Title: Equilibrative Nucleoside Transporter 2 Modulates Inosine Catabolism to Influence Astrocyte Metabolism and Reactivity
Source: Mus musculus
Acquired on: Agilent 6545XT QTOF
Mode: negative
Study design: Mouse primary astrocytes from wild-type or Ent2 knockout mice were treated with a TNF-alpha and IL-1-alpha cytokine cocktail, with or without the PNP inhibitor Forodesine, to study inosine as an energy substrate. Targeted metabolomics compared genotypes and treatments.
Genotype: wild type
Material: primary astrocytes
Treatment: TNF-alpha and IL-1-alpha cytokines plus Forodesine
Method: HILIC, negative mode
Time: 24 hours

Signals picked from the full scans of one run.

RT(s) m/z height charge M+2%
14 80.9 2.7e2 - -
16 122.0 3.1e2 - -
20 117.0 2.6e2 - -
20 78.9 2.8e2 - -
21 80.9 3.0e2 - -
25 234.0 2.9e2 - -
26 78.9 3.2e2 - -
32 122.0 3.5e2 - -
34 136.9 3.3e2 - -
35 99.0 2.8e2 - -
36 78.9 2.9e2 - -
39 80.9 3.2e2 - -
45 117.0 2.9e2 - -
52 219.9 3.5e2 - -
73 173.0 3.1e2 - -
84 217.0 3.4e2 - -
101 217.0 3.5e2 - -
103 173.0 3.5e2 - -
113 233.0 3.5e2 - -
116 53.0 3.3e2 - -
126 134.9 3.3e2 - -
131 255.2 3.0e2 - -
144 255.2 2.8e2 - -
157 141.0 3.0e2 - -
162 73.0 2.6e2 - -
163 187.1 2.5e2 - -
171 154.9 3.2e2 - -
178 202.0 3.0e2 - -
179 255.2 3.2e2 - -
181 190.0 3.5e2 - -
189 67.0 3.2e2 - -
189 197.0 3.5e2 - -
191 157.0 3.5e2 - -
192 255.2 3.2e2 - -
199 938.7 2.8e2 - -
201 507.9 3.3e2 - -
205 1010.8 3.0e2 1 -
206 1255.7 2.7e2 - -
207 1274.7 3.4e2 - -
207 990.8 3.4e2 - -
207 1059.7 2.8e2 - -
208 989.8 2.6e2 - -
209 991.8 3.2e2 - -
210 1089.8 3.1e2 - -
212 1139.8 3.4e2 - -
212 1082.7 2.8e2 - -
213 1255.7 2.4e2 - -
213 1332.7 2.9e2 - -
214 1236.2 2.3e2 - -
215 1140.8 3.4e2 - -
215 1286.7 2.9e2 - -
215 1238.7 2.8e2 - -
223 1220.8 3.3e2 - -
223 1218.8 2.8e2 - -
228 1083.0 3.3e2 - -
228 1010.0 3.5e2 - -
228 1165.0 2.8e2 - -
231 458.9 3.3e2 - -
233 156.0 2.7e2 - -
234 88.0 2.9e2 - -
239 198.0 3.1e2 - -
244 131.0 3.3e2 - -
247 255.2 2.8e2 - -
247 168.0 3.4e2 - -
256 236.9 3.3e2 - -
258 220.9 3.0e2 - -
261 201.0 2.6e2 - -
263 97.0 3.4e2 - -
266 173.0 3.4e2 - -
267 146.0 3.2e2 - -
272 255.2 2.5e2 - -
278 72.0 3.3e2 - -
280 110.1 3.3e2 - -
290 217.0 3.1e2 - -
296 217.0 3.0e2 - -
299 255.2 2.4e2 - -
299 78.0 3.0e2 - -
305 628.1 3.5e2 - -
307 190.0 3.5e2 - -
313 62.0 2.7e2 - -
325 154.0 3.0e2 - -
326 338.9 3.0e2 - -
327 526.8 3.3e2 - -
327 512.8 3.5e2 - -
327 412.9 3.3e2 - -
327 198.9 3.3e2 - -
344 280.0 3.5e2 - -
346 141.0 2.6e2 - -
349 252.9 2.6e2 - -
353 435.1 2.7e2 - -
354 128.0 2.8e2 - -
355 641.9 3.1e2 - -
355 134.0 2.8e2 - -
357 201.0 3.2e2 - -
358 337.0 3.4e2 - -
361 112.0 3.3e2 - -
364 173.1 3.4e2 - -
365 265.1 2.6e2 - -
367 176.9 3.1e2 - -
371 128.0 3.4e2 - -
376 78.0 3.3e2 - -
377 265.1 3.4e2 - -
378 80.9 3.3e2 - -
389 175.0 2.9e2 - -
391 80.9 3.0e2 - -
401 217.0 2.3e2 - -
407 265.1 3.1e2 - -
414 116.9 3.5e2 - -
423 80.9 3.3e2 - -
427 257.0 3.1e2 - -
430 234.0 3.2e2 - -
437 167.0 3.2e2 - -
438 66.0 2.6e2 - -
443 257.0 2.7e2 - -
444 73.0 2.7e2 - -
448 257.0 2.6e2 - -
453 189.0 2.6e2 - -
456 1239.4 2.7e2 - -
465 259.6 3.0e2 - -
466 189.0 3.1e2 - -
476 167.0 3.0e2 - -
479 417.1 3.5e2 - -
483 167.0 3.2e2 - -
486 234.9 2.5e2 - -
487 258.9 3.3e2 - -
496 66.0 3.0e2 - -
497 116.9 3.4e2 - -
497 477.7 2.8e2 - -
499 416.1 2.4e2 - -
506 234.9 3.3e2 - -
506 303.5 3.2e2 - -
509 426.1 2.9e2 - -
512 66.0 3.2e2 - -
513 436.1 3.1e2 - -
517 252.0 3.1e2 - -
518 80.9 3.0e2 - -
519 483.7 3.4e2 - -
520 120.0 3.4e2 - -
521 198.0 2.7e2 - -
523 252.0 3.0e2 - -
525 336.9 3.5e2 - -
527 221.0 3.1e2 - -
527 234.9 3.1e2 - -
527 66.0 2.8e2 - -
532 684.3 3.1e2 - -
534 80.9 3.1e2 - -
534 234.9 3.0e2 - -
535 83.0 3.0e2 - -
539 83.0 3.2e2 - -
546 417.1 3.1e2 - -
547 477.7 3.1e2 - -
548 137.9 3.5e2 - -
548 303.5 2.2e2 - -
550 80.9 2.7e2 - -
553 234.9 3.2e2 - -
553 83.0 2.8e2 - -
553 221.0 2.7e2 - -
555 116.9 3.4e2 - -
555 426.1 2.7e2 - -
561 80.9 3.3e2 - -
563 199.0 3.1e2 - -
563 396.9 2.4e2 - -
566 120.0 2.6e2 - -
567 233.0 2.8e2 - -
567 116.9 3.5e2 - -
568 463.1 3.0e2 - -
570 467.0 3.2e2 - -
573 62.0 3.5e2 - -
573 234.9 3.5e2 - -
573 120.0 3.4e2 - -
573 260.1 3.1e2 - -
574 344.0 2.7e2 - -
574 489.4 3.4e2 - -
577 80.9 2.7e2 - -
578 237.6 2.8e2 - -
578 344.0 2.7e2 - -
580 260.1 3.4e2 - -
581 489.7 3.4e2 - -
582 233.0 3.0e2 - -
584 281.1 3.0e2 - -
584 199.0 2.5e2 - -
586 301.0 2.9e2 - -
588 80.9 3.4e2 - -
592 344.0 2.9e2 - -
594 221.0 2.9e2 - -
595 469.1 3.1e2 - -
596 120.0 2.9e2 - -
600 66.0 2.8e2 - -
604 617.1 3.0e2 - -
607 85.0 2.7e2 - -
608 361.0 2.7e2 - -
609 116.9 3.4e2 - -
613 66.0 3.5e2 - -
613 120.0 3.1e2 - -
613 466.9 3.0e2 - -
614 62.0 2.9e2 - -
615 456.1 3.0e2 - -
615 489.7 2.8e2 - -
615 221.0 2.3e2 - -
616 301.0 2.6e2 - -
617 372.1 2.6e2 - -
618 80.9 3.1e2 - -
620 282.7 2.7e2 - -
620 83.0 2.7e2 - -
620 97.0 3.4e2 - -
621 608.1 3.0e2 - -
621 544.8 2.8e2 - -
621 198.0 2.7e2 - -
621 462.6 2.5e2 - -
622 237.6 3.1e2 - -
622 344.0 3.2e2 - -
623 544.4 3.4e2 - -
624 221.0 3.4e2 - -
624 489.7 2.7e2 - -
626 456.3 2.7e2 - -
626 360.9 2.5e2 - -
627 456.0 3.0e2 - -
628 199.0 2.4e2 - -
628 83.0 2.9e2 - -
629 489.1 3.0e2 - -
630 111.0 3.4e2 - -
631 347.1 2.7e2 - -
631 462.6 2.6e2 - -
633 301.0 2.8e2 - -
634 208.0 2.7e2 - -
635 550.1 2.4e2 - -
635 281.1 2.7e2 - -
636 97.0 3.5e2 - -
636 372.1 3.4e2 - -
636 347.1 2.9e2 - -
638 463.0 3.3e2 - -
638 116.9 3.2e2 - -
638 344.0 3.3e2 - -
639 490.1 2.5e2 - -
640 111.0 3.1e2 - -
641 608.1 2.9e2 - -
641 281.5 2.7e2 - -
641 463.0 3.5e2 - -
643 301.0 3.1e2 - -
644 85.0 3.0e2 - -
645 344.0 3.2e2 - -
645 66.0 3.2e2 - -
645 489.1 3.5e2 - -
645 80.9 2.9e2 - -
648 312.0 2.9e2 - -
649 221.0 3.2e2 - -
650 281.5 2.4e2 - -
651 237.6 2.4e2 - -
652 281.1 3.0e2 - -
653 199.0 2.6e2 - -
654 97.0 3.2e2 - -
656 281.5 3.4e2 - -
656 361.0 2.9e2 - -
656 312.0 2.8e2 - -
656 550.1 2.7e2 - -
656 483.1 2.7e2 - -
656 337.9 2.4e2 - -
658 85.0 2.7e2 - -
660 623.1 2.8e2 - -
660 475.0 2.5e2 - -
663 608.1 2.8e2 - -
664 281.1 3.2e2 - -
664 550.1 2.9e2 - -
664 451.7 2.9e2 - -
664 471.4 2.8e2 - -
666 462.5 3.5e2 - -
666 301.0 3.0e2 - -
669 97.0 2.7e2 - -
670 80.9 3.0e2 - -
670 404.1 3.0e2 - -
671 62.0 3.0e2 - -
673 617.4 3.5e2 - -
675 545.1 3.4e2 - -
675 396.4 2.8e2 - -
677 616.6 2.5e2 - -
678 347.1 3.4e2 - -
678 282.7 3.1e2 - -
679 445.1 2.8e2 - -
680 382.1 3.4e2 - -
680 396.0 2.9e2 - -
681 517.1 3.1e2 - -
683 351.1 2.9e2 - -
683 516.6 2.6e2 - -
683 386.1 2.5e2 - -
683 347.1 3.4e2 - -
684 397.9 2.6e2 - -
685 416.6 3.3e2 - -
686 451.5 3.5e2 - -
686 490.1 3.4e2 - -
686 471.4 3.1e2 - -
686 445.1 3.5e2 - -
687 495.1 2.9e2 - -
687 512.6 2.7e2 - -
687 353.0 3.1e2 - -
688 304.0 3.2e2 - -
688 474.8 3.0e2 - -
689 395.1 3.1e2 - -
689 396.1 2.5e2 - -
690 391.1 3.4e2 - -
690 167.0 3.4e2 - -
691 456.3 3.1e2 - -
691 329.1 3.1e2 - -
691 440.7 2.9e2 - -
693 475.1 3.4e2 - -
693 419.1 2.8e2 - -
694 411.1 3.2e2 - -
695 62.0 2.8e2 - -
696 545.1 3.5e2 - -
696 391.0 2.8e2 - -
697 87.0 2.8e2 - -
697 608.6 2.8e2 - -
698 361.1 2.8e2 - -
699 550.8 3.2e2 - -
700 396.4 3.4e2 - -
701 423.1 3.3e2 - -
702 445.1 3.1e2 - -
702 471.2 3.1e2 - -
702 471.6 3.3e2 - -
702 516.6 2.9e2 - -
704 545.1 3.2e2 - -
704 452.0 2.9e2 - -
705 617.6 2.5e2 - -
706 85.0 3.4e2 - -
707 345.0 3.5e2 - -
708 62.0 2.8e2 - -
708 622.8 3.5e2 - -
708 495.1 2.9e2 - -
709 434.1 2.8e2 - -
709 381.7 3.0e2 - -
709 423.1 3.0e2 - -
710 373.1 2.6e2 - -
711 352.4 3.0e2 - -
711 512.8 3.3e2 - -
714 550.1 3.5e2 - -
714 419.1 2.5e2 - -
714 467.5 3.5e2 - -
716 426.6 2.8e2 - -
717 312.1 2.9e2 - -
717 281.1 3.2e2 - -
718 237.6 3.5e2 - -
718 423.1 2.9e2 - -
719 451.5 3.5e2 - -
721 78.9 3.1e2 - -
721 463.4 3.3e2 - -
721 467.5 3.0e2 - -
722 516.6 2.6e2 - -
727 489.1 3.1e2 - -
727 165.0 3.4e2 - -
728 62.0 2.9e2 - -
729 155.9 2.5e2 - -
730 174.0 2.7e2 - -
732 617.4 2.9e2 - -
732 451.9 2.6e2 - -
734 483.1 3.2e2 - -
735 232.9 3.1e2 - -
735 78.9 2.9e2 - -
736 456.1 3.3e2 - -
739 62.0 2.9e2 - -
740 623.1 3.3e2 - -
741 73.0 3.3e2 - -
742 468.7 3.0e2 - -
743 467.3 3.1e2 - -
744 372.1 3.0e2 - -
744 78.9 3.1e2 - -
745 489.7 3.2e2 - -
748 544.4 3.3e2 - -
749 466.8 2.9e2 - -
751 477.4 3.3e2 - -
752 99.0 3.1e2 - -
754 467.1 3.3e2 - -
759 120.0 3.5e2 - -
759 463.1 3.4e2 - -
760 617.1 3.1e2 - -
760 372.1 3.0e2 - -
761 99.0 3.0e2 - -
764 283.3 2.8e2 - -
768 467.1 2.7e2 - -
778 69.0 3.1e2 - -
789 283.3 3.1e2 - -
796 69.0 3.4e2 - -
797 80.9 2.8e2 - -
797 283.3 3.0e2 - -
798 157.0 2.4e2 - -
798 435.1 2.3e2 - -
808 283.3 2.9e2 - -
810 80.9 3.3e2 - -
810 69.0 3.1e2 - -
816 189.0 3.4e2 - -
817 417.1 2.8e2 - -
821 157.0 3.3e2 - -
823 69.0 2.9e2 - -
824 83.0 2.8e2 - -
827 136.9 3.0e2 - -
830 283.3 3.2e2 - -
831 117.0 3.1e2 - -
835 83.0 3.4e2 - -
838 147.0 3.0e2 - -
842 283.3 2.7e2 - -
843 80.9 2.4e2 - -
860 80.9 3.0e2 - -
